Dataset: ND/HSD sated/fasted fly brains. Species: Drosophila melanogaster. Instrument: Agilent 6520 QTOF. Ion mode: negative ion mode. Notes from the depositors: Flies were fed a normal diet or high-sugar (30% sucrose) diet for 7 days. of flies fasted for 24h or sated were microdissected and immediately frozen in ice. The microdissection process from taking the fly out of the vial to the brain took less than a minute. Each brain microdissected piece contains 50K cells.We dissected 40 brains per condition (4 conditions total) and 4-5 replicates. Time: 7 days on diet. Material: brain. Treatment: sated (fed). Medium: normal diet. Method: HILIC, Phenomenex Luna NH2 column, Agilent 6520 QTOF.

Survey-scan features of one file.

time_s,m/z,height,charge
844,174.106,1.8e3,-
844,254.904,1.1e3,-
844,285.099,6.8e2,-
845,957.969,1.8e3,-
845,1000.941,1.2e3,-
845,115.076,8.1e2,-
846,176.928,1.4e3,-
846,989.979,1.3e3,1
847,134.972,1.6e3,-
847,212.914,8.7e2,-
848,258.918,1.3e3,-
849,233.046,1.0e3,-
850,156.986,1.3e3,-
850,352.862,1.0e3,-
851,231.063,1.1e3,-
851,246.902,6.7e2,-
852,986.970,8.3e2,1
853,1002.926,1.2e3,-
853,121.030,9.1e2,-
854,217.005,1.0e3,-
855,975.961,1.1e3,2
856,966.474,1.2e3,-
856,988.489,6.9e2,-
857,255.106,1.1e3,-
857,310.892,1.1e3,-
857,214.925,8.5e2,-
858,294.897,8.0e2,-
858,121.028,6.9e2,-
860,288.907,9.0e2,-
860,1002.933,8.7e2,-
862,210.919,1.8e3,-
862,270.931,1.1e3,-
862,156.076,6.9e2,-
863,238.901,7.4e2,-
863,142.019,7.4e2,-
864,174.954,2.3e3,-
865,192.902,1.0e3,-
865,196.905,7.8e2,-
866,292.894,1.9e3,-
866,950.952,1.2e3,2
